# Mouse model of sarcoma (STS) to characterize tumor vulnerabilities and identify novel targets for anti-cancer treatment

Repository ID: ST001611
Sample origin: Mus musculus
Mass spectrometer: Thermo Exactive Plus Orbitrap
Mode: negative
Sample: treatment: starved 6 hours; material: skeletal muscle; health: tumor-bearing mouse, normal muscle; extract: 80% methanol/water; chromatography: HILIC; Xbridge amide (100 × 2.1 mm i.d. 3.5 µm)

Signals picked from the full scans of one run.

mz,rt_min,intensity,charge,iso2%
227.076,7.87,7.9e4,-,-
341.026,7.89,2.5e5,-,-
402.011,7.89,2.4e5,-,-
234.941,7.89,2.4e5,-,-
435.060,7.89,1.8e5,-,-
160.962,7.89,1.2e5,-,-
193.983,7.89,1.0e5,-,-
720.132,7.89,9.0e4,-,-
523.023,7.89,8.8e4,-,-
400.063,7.89,7.3e4,-,-
156.028,7.89,7.1e4,-,-
238.010,7.89,6.4e4,-,-
439.018,7.89,6.3e4,-,-
248.958,7.89,5.9e4,-,-
220.971,7.89,5.5e4,-,-
625.937,7.91,2.4e5,-,-
236.948,7.91,2.2e5,-,-
173.009,7.91,2.0e5,-,-
213.124,7.91,1.5e5,-,-
232.014,7.91,1.4e5,-,-
129.019,7.91,1.4e5,-,-
216.036,7.91,8.7e4,-,-
460.099,7.91,7.2e4,-,-
256.237,7.91,4.8e4,-,-
418.990,7.91,3.5e4,-,-
392.904,7.93,2.0e5,-,-
405.092,7.93,1.6e5,-,-
527.955,7.93,9.4e4,-,-
341.109,7.93,9.1e4,-,-
329.011,7.93,8.1e4,-,-
659.029,7.93,7.8e4,-,-
259.156,7.93,6.8e4,-,-
273.011,7.93,5.3e4,-,-
674.031,7.95,2.9e5,1,-
331.128,7.95,2.2e5,-,-
387.165,7.95,1.7e5,-,-
164.039,7.95,1.6e5,-,-
189.088,7.95,1.4e5,-,-
614.105,7.95,1.3e5,-,-
298.114,7.95,1.3e5,-,-
375.154,7.95,1.2e5,-,-
508.191,7.95,1.1e5,-,-
216.099,7.95,9.3e4,-,-
254.959,7.95,9.1e4,-,-
203.104,7.95,8.4e4,-,-
341.006,7.95,7.0e4,-,-
175.072,7.95,6.9e4,-,-
294.051,7.95,6.0e4,-,-
594.060,7.95,5.8e4,-,-
604.143,7.95,5.6e4,-,-
232.902,7.95,5.5e4,-,-
443.049,7.95,5.5e4,-,-
527.972,7.95,5.0e4,-,-
325.030,7.95,5.0e4,-,-
109.041,7.96,2.8e5,-,-
291.131,7.96,2.7e5,-,-
303.051,7.96,2.5e5,-,-
101.072,7.96,2.2e5,-,-
521.983,7.96,2.2e5,1,-
394.231,7.96,2.1e5,-,-
329.087,7.96,1.8e5,-,-
332.104,7.96,1.8e5,1,-
280.995,7.96,1.6e5,-,-
289.115,7.96,1.6e5,-,-
452.050,7.96,1.6e5,-,-
318.096,7.96,1.5e5,-,-
287.074,7.96,1.3e5,-,-
227.053,7.96,1.1e5,-,-
262.468,7.96,1.1e5,-,-
302.102,7.96,1.1e5,-,-
427.056,7.96,9.1e4,-,-
411.078,7.96,8.8e4,-,-
342.144,7.96,8.8e4,-,-
389.100,7.96,8.6e4,-,-
475.147,7.96,7.7e4,-,-
329.078,7.96,7.6e4,-,-
197.022,7.96,7.4e4,-,-
211.967,7.96,5.1e4,-,-
225.028,7.96,4.6e4,-,-
106.017,7.96,4.4e4,-,-
226.049,7.96,3.9e4,-,-
378.963,7.96,3.9e4,-,-
187.921,7.96,3.9e4,-,-
152.996,7.96,3.8e4,-,-
201.020,7.96,3.6e4,-,-
547.963,7.96,1.9e4,-,-
188.104,7.98,2.0e5,-,-
216.928,7.98,2.0e5,-,-
482.961,7.98,1.6e5,-,-
251.962,7.98,9.3e4,-,-
183.018,7.98,9.2e4,-,-
150.078,7.98,8.7e4,-,-
256.903,7.98,8.3e4,-,-
397.115,7.98,8.3e4,1,-
314.906,7.98,4.8e4,-,-
331.072,7.98,3.6e4,-,-
296.882,7.98,3.5e4,-,-
254.913,7.98,3.3e4,-,-
278.872,7.98,2.9e4,-,-
123.902,7.98,2.6e4,-,-
315.997,8.00,1.5e5,-,-
286.081,8.00,1.5e5,-,-
202.012,8.00,1.3e5,-,-
288.060,8.00,6.9e4,-,-
503.973,8.00,6.6e4,-,-
299.097,8.00,6.3e4,-,-
308.063,8.00,6.3e4,-,-
400.042,8.00,5.8e4,-,-
388.150,8.00,5.4e4,-,-
520.999,8.00,4.6e4,-,-
259.971,8.00,4.5e4,-,-
471.185,8.00,4.2e4,-,-
386.047,8.00,4.1e4,-,-
246.063,8.00,4.0e4,-,-
471.151,8.00,3.8e4,-,-
104.032,8.00,3.7e4,-,-
192.991,8.00,2.9e4,-,-
246.047,8.00,2.8e4,-,-
135.051,8.00,2.5e4,-,-
201.020,8.00,2.1e4,-,-
158.082,8.00,1.9e4,-,-
127.015,8.00,1.8e4,-,-
147.049,8.00,1.8e4,-,-
237.989,8.02,2.0e5,-,-
223.994,8.02,1.8e5,-,-
312.026,8.02,1.7e5,-,-
383.115,8.02,1.2e5,-,-
474.078,8.02,1.2e5,-,-
186.038,8.02,1.2e5,-,-
148.061,8.02,1.1e5,-,-
231.060,8.02,1.0e5,-,-
262.024,8.02,6.8e4,-,-
186.026,8.02,5.9e4,-,-
202.003,8.02,5.2e4,-,-
219.978,8.02,3.9e4,-,-
213.049,8.02,3.9e4,-,-
298.913,8.02,3.2e4,-,-
335.063,8.02,2.7e4,-,-
154.028,8.02,2.7e4,-,-
239.968,8.02,2.4e4,-,-
143.046,8.02,1.9e4,-,-
165.019,8.02,1.8e4,-,-
141.010,8.02,1.5e4,-,-
150.002,8.02,1.5e4,-,-
387.118,8.04,2.2e5,1,-
114.020,8.04,2.2e5,-,-
229.023,8.04,9.6e4,-,-
111.020,8.04,9.0e4,-,-
320.158,8.04,8.9e4,-,-
434.119,8.04,8.4e4,-,-
415.220,8.04,8.0e4,-,-
304.188,8.04,7.5e4,-,-
301.113,8.04,7.2e4,-,-
342.140,8.04,6.9e4,-,-
126.003,8.04,6.6e4,-,-
251.005,8.04,5.5e4,-,-
230.115,8.04,5.5e4,-,-
222.015,8.04,3.7e4,-,-
448.005,8.04,3.4e4,-,-
456.100,8.04,3.2e4,-,-
296.125,8.04,2.8e4,-,-
175.947,8.04,2.6e4,-,-
267.036,8.04,2.5e4,-,-
240.000,8.04,2.2e4,-,-
116.935,8.04,2.1e4,-,-
135.031,8.04,2.1e4,-,-
308.072,8.04,2.0e4,-,-
349.185,8.06,1.9e5,-,-
294.047,8.06,1.9e5,-,-
161.057,8.06,1.4e5,-,-
431.192,8.06,1.3e5,-,-
157.062,8.06,1.3e5,-,-
315.108,8.06,1.3e5,-,-
256.091,8.06,1.3e5,-,-
418.149,8.06,1.2e5,-,-
256.096,8.06,1.2e5,-,-
333.215,8.06,1.1e5,-,-
132.080,8.06,1.1e5,-,-
175.086,8.06,9.9e4,-,-
202.083,8.06,7.3e4,-,-
351.024,8.06,7.2e4,-,-
263.161,8.06,6.8e4,-,-
506.166,8.06,6.0e4,-,-
487.178,8.06,5.3e4,-,-
558.218,8.06,4.9e4,-,-
332.078,8.06,4.7e4,-,-
446.152,8.06,4.2e4,-,-
371.167,8.06,3.9e4,-,-
299.137,8.06,3.5e4,-,-
153.028,8.06,3.3e4,-,-
227.115,8.06,3.3e4,-,-
172.142,8.06,3.1e4,-,-
453.175,8.06,2.4e4,-,-
290.172,8.06,2.2e4,-,-
142.016,8.06,2.1e4,-,-
523.057,8.06,2.1e4,-,-
271.473,8.06,1.9e4,-,-
176.944,8.06,1.9e4,-,-
220.983,8.06,1.5e4,-,-
162.077,8.08,1.9e5,-,-
196.070,8.08,1.8e5,-,-
158.119,8.08,1.3e5,-,-
441.103,8.08,8.1e4,-,-
516.205,8.08,8.0e4,-,-
121.029,8.08,7.2e4,-,-
324.124,8.08,5.6e4,-,-
227.202,8.08,5.4e4,-,-
150.042,8.08,3.1e4,-,-
304.229,8.08,3.0e4,-,-
482.128,8.08,2.7e4,-,-
198.983,8.08,2.4e4,-,-
212.044,8.08,2.3e4,-,-
447.063,8.08,1.7e4,-,-
341.109,8.10,2.6e5,1,-
221.067,8.10,1.5e5,-,-
399.200,8.10,8.9e4,-,-
143.035,8.10,4.3e4,-,-
220.996,8.10,4.0e4,-,-
320.129,8.10,3.8e4,-,-
466.124,8.10,2.4e4,-,-
143.071,8.10,1.9e4,-,-
401.131,8.12,1.1e5,1,-
601.140,8.12,6.0e4,-,-
493.168,8.12,5.6e4,-,-
211.001,8.12,4.4e4,-,-
101.024,8.12,4.4e4,-,-
188.068,8.12,4.2e4,-,-
129.092,8.12,3.2e4,-,-
172.073,8.12,2.9e4,-,-
513.123,8.12,2.8e4,-,-
155.002,8.12,2.1e4,-,-
281.088,8.12,2.0e4,-,-
234.158,8.12,1.6e4,-,-
321.131,8.15,2.4e5,1,-
178.973,8.15,1.7e5,-,-
356.580,8.15,1.3e5,2,-
367.065,8.15,6.7e4,-,-
369.022,8.15,4.9e4,-,-
271.105,8.15,4.6e4,-,-
714.169,8.15,2.6e4,-,-
152.044,8.15,2.6e4,-,-
191.013,8.15,2.6e4,-,-
416.022,8.15,2.3e4,-,-
191.029,8.15,2.1e4,-,-
476.959,8.15,2.0e4,-,-
311.469,8.15,1.8e4,-,-
167.983,8.15,1.5e4,-,-
497.092,8.15,1.4e4,-,-
384.099,8.15,1.4e4,-,-
204.026,8.15,1.4e4,-,-
137.024,8.15,1.2e4,-,-
293.176,8.15,1.1e4,-,-
281.249,8.15,1.1e4,-,-
185.118,8.15,9.6e3,-,-
122.025,8.15,9.4e3,-,-
341.013,8.15,9.3e3,-,-
241.060,8.17,5.0e4,-,-
155.010,8.17,4.7e4,-,-
357.179,8.17,2.4e4,-,-
415.006,8.17,2.1e4,-,-
101.061,8.17,1.7e4,-,-
244.094,8.17,1.6e4,-,-
341.005,8.17,1.4e4,-,-
100.968,8.17,1.3e4,-,-
384.996,8.17,1.0e4,-,-
545.981,8.17,1.0e4,-,-
228.205,8.17,9.8e3,-,-
399.011,8.17,9.8e3,-,-
125.024,8.19,1.9e5,-,-
261.059,8.19,1.9e5,-,-
201.038,8.19,1.2e5,-,-
299.015,8.19,1.2e5,-,-
225.062,8.19,1.1e5,-,-
221.012,8.19,7.3e4,-,-
159.030,8.19,6.2e4,-,-
254.913,8.19,4.6e4,-,-
196.895,8.19,4.2e4,-,-
261.047,8.19,3.8e4,-,-
177.041,8.19,3.7e4,-,-
113.024,8.19,3.6e4,-,-
246.950,8.19,3.6e4,-,-
353.507,8.19,3.3e4,-,-
314.076,8.19,3.2e4,-,-
236.903,8.19,2.9e4,-,-
423.031,8.19,2.7e4,-,-
360.971,8.19,2.5e4,-,-
204.099,8.19,2.2e4,-,-
221.984,8.19,2.2e4,-,-
215.033,8.19,2.1e4,-,-
154.068,8.19,1.7e4,-,-
241.217,8.19,1.5e4,-,-
273.002,8.19,1.4e4,-,-
234.914,8.19,1.4e4,-,-
198.100,8.19,1.0e4,-,-
122.970,8.21,2.6e5,-,-
283.142,8.21,7.4e4,1,-
252.039,8.21,7.4e4,-,-
341.147,8.21,5.8e4,-,-
175.025,8.21,4.7e4,-,-
126.905,8.21,2.9e4,-,-
187.010,8.21,2.9e4,-,-
283.030,8.21,2.5e4,-,-
116.929,8.21,2.5e4,-,-
323.092,8.21,2.4e4,-,-
202.939,8.21,2.1e4,-,-
337.000,8.21,2.0e4,-,-
243.966,8.21,2.0e4,-,-
286.189,8.21,1.9e4,-,-
336.888,8.21,1.9e4,-,-
143.021,8.21,1.6e4,-,-
123.969,8.21,1.3e4,-,-
208.083,8.21,1.3e4,-,-
168.981,8.21,1.2e4,-,-
234.976,8.21,1.1e4,-,-
216.992,8.21,9.9e3,-,-
119.000,8.21,8.1e3,-,-
297.157,8.23,2.7e5,1,-
280.036,8.23,1.0e5,-,-
211.084,8.23,5.3e4,-,-
178.072,8.23,4.2e4,-,-
160.062,8.23,1.8e4,-,-
362.086,8.23,1.8e4,-,-
154.056,8.23,1.7e4,-,-
118.952,8.23,1.7e4,-,-
395.134,8.23,1.7e4,-,-
145.014,8.23,1.4e4,-,-
256.996,8.23,1.4e4,-,-
357.142,8.23,1.3e4,-,-
218.999,8.23,1.2e4,-,-
270.003,8.23,1.0e4,-,-
192.018,8.23,1.0e4,-,-
366.064,8.25,2.0e5,-,-
264.109,8.25,1.5e5,-,-
182.059,8.25,6.5e4,-,-
244.059,8.25,3.7e4,-,-
290.068,8.25,3.0e4,-,-
274.021,8.25,2.9e4,-,-
203.030,8.25,2.3e4,-,-
154.947,8.25,2.2e4,-,-
152.927,8.25,1.8e4,-,-
228.064,8.25,1.8e4,-,-
236.065,8.25,1.7e4,-,-
154.069,8.25,1.7e4,-,-
230.022,8.25,1.7e4,-,-
120.017,8.25,1.2e4,-,-
250.093,8.27,7.7e4,-,-
176.044,8.27,6.2e4,-,-
405.092,8.27,4.7e4,-,-
255.110,8.27,4.4e4,-,-
213.100,8.27,3.2e4,-,-
236.078,8.27,2.6e4,-,-
127.001,8.27,2.2e4,-,-
238.911,8.27,2.2e4,-,-
572.306,8.27,2.1e4,-,-
196.929,8.27,1.9e4,-,-
202.083,8.27,1.4e4,-,-
194.982,8.27,1.4e4,-,-
160.977,8.27,1.1e4,-,-
210.959,8.27,1.1e4,-,-
258.171,8.27,9.3e3,-,-
159.015,8.30,1.9e5,1,25
176.984,8.30,6.4e4,-,-
178.945,8.30,5.6e4,-,-
433.147,8.30,4.2e4,-,-
117.004,8.30,2.8e4,-,-
180.941,8.30,2.7e4,-,-
169.047,8.30,2.7e4,-,-
299.136,8.30,2.6e4,-,-
156.067,8.30,2.2e4,-,-
200.955,8.30,1.9e4,-,-
265.075,8.30,1.5e4,-,-
147.041,8.30,1.4e4,-,-
119.017,8.32,1.9e5,-,-
132.982,8.32,9.1e4,-,-
493.168,8.32,6.3e4,-,-
236.993,8.32,5.6e4,-,-
172.958,8.32,4.9e4,-,-
370.174,8.32,2.6e4,-,-
296.137,8.32,2.5e4,-,-
176.949,8.32,2.3e4,-,-
134.973,8.32,2.2e4,-,-
175.996,8.32,2.2e4,-,-
257.089,8.32,2.1e4,-,-
214.940,8.32,1.7e4,-,-
299.006,8.32,1.4e4,-,-
236.053,8.32,1.1e4,-,-
134.926,8.32,1.0e4,-,-
280.104,8.34,1.4e5,-,-
382.136,8.34,8.9e4,-,-
274.141,8.34,7.7e4,-,-
185.155,8.34,2.3e4,-,-
171.103,8.34,2.2e4,-,-
126.056,8.34,2.1e4,-,-
263.055,8.36,1.7e5,-,-
350.114,8.36,1.0e5,-,-
137.036,8.36,5.4e4,-,-
152.083,8.36,2.9e4,-,-
163.099,8.38,2.8e5,-,-
171.139,8.38,2.2e5,-,-
485.129,8.38,1.8e5,-,-
